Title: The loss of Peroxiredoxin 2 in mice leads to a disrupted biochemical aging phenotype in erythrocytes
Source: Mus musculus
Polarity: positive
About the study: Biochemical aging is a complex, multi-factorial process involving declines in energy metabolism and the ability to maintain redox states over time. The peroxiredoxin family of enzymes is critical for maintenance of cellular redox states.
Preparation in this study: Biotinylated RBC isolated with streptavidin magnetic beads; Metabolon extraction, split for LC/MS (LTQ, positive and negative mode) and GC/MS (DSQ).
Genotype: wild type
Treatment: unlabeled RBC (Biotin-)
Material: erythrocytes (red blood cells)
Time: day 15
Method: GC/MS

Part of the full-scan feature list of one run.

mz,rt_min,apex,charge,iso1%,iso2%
113.9,3.89,2.2e5,-,-,-
97.0,3.89,1.9e5,-,-,-
168.5,3.89,1.8e5,-,-,-
154.0,3.89,1.4e5,-,-,-
197.2,3.89,1.3e5,-,-,-
96.0,3.89,1.2e5,-,-,-
52.1,3.89,1.1e5,-,-,-
50.3,3.89,1.0e5,-,-,-
64.1,3.89,9.4e4,-,-,-
98.0,3.89,7.2e4,-,-,-
182.0,3.89,2.5e5,-,-,-
114.2,3.89,2.5e5,-,-,-
106.1,3.89,2.2e5,-,-,-
51.1,3.89,1.9e5,-,-,-
99.2,3.89,1.2e5,-,-,-
67.4,3.89,1.1e5,-,-,-
130.2,3.89,6.4e4,-,-,-
193.2,3.90,1.1e5,-,-,-
280.4,3.90,8.5e4,-,-,-
265.2,3.90,8.4e4,-,-,-
130.8,3.90,7.0e4,-,-,-
103.0,3.90,6.6e4,-,-,-
282.1,3.90,1.8e5,-,-,-
120.1,3.91,2.7e5,1,15,-
114.5,3.91,2.0e5,-,-,-
119.2,3.91,1.2e5,-,-,-
283.1,3.91,9.2e4,-,-,-
117.1,3.91,6.3e4,-,-,-
104.4,3.91,6.6e4,-,-,-
78.3,3.92,6.7e4,-,-,-
66.1,3.93,6.1e4,-,-,-
68.5,3.93,7.6e4,-,-,-
206.7,3.95,2.0e5,-,-,-
172.2,3.96,1.3e5,-,-,-
61.1,3.96,7.2e4,-,-,-
101.1,3.96,6.3e4,-,-,-
143.0,3.96,9.8e4,-,-,-
71.1,3.96,9.2e4,-,-,-
67.0,3.96,8.2e4,-,-,-
158.0,3.96,6.7e4,-,-,-
57.4,3.98,1.1e5,-,-,-
145.4,3.98,6.2e4,-,-,-
149.2,4.00,7.6e4,-,-,-
71.5,4.00,1.3e5,-,-,-
251.2,4.00,1.0e5,-,-,-
206.1,4.00,9.1e4,-,-,-
119.6,4.01,6.5e4,-,-,-
115.4,4.02,6.4e4,-,-,-
70.0,4.03,2.9e5,-,-,-
125.3,4.03,1.4e5,-,-,-
148.9,4.03,6.6e4,-,-,-
98.1,4.03,2.9e5,-,-,-
55.1,4.03,1.9e5,-,-,-
124.2,4.03,1.7e5,-,-,-
113.1,4.03,1.6e5,-,-,-
84.1,4.03,1.4e5,-,-,-
68.2,4.03,1.1e5,-,-,-
141.2,4.03,1.1e5,-,-,-
67.1,4.03,7.8e4,-,-,-
140.2,4.03,6.9e4,-,-,-
85.2,4.04,2.1e5,-,-,-
54.1,4.04,1.4e5,-,-,-
55.3,4.04,1.3e5,-,-,-
99.1,4.04,8.4e4,-,-,-
112.0,4.04,7.9e4,-,-,-
51.9,4.04,6.6e4,-,-,-
156.0,4.04,9.0e4,-,-,-
93.2,4.06,6.8e4,-,-,-
248.1,4.06,1.4e5,-,-,-
206.6,4.07,1.9e5,-,-,-
209.1,4.07,1.2e5,-,-,-
99.3,4.08,1.9e5,-,-,-
316.2,4.08,2.6e5,1,28,-
137.1,4.08,2.5e5,-,-,-
261.2,4.08,2.4e5,-,-,-
116.1,4.08,2.2e5,-,-,-
130.3,4.08,2.1e5,-,-,-
85.7,4.08,2.1e5,-,-,-
191.0,4.08,2.0e5,-,-,-
105.1,4.08,1.2e5,-,-,-
177.1,4.08,1.2e5,-,-,-
160.2,4.08,1.1e5,-,-,-
122.1,4.08,1.0e5,-,-,-
259.5,4.08,9.6e4,-,-,-
123.1,4.08,9.4e4,-,-,-
143.2,4.08,8.9e4,-,-,-
224.9,4.08,8.2e4,-,-,-
129.3,4.08,8.0e4,-,-,-
98.7,4.08,8.0e4,-,-,-
113.0,4.08,7.9e4,-,-,-
88.0,4.08,7.8e4,-,-,-
63.1,4.08,7.8e4,-,-,-
197.1,4.08,6.8e4,-,-,-
204.3,4.08,6.8e4,-,-,-
135.8,4.08,6.2e4,-,-,-
81.0,4.08,6.2e4,-,-,-
70.1,4.09,3.3e5,-,-,-
178.1,4.09,2.5e5,1,22,11
119.0,4.09,2.3e5,-,-,-
103.0,4.09,2.3e5,-,-,-
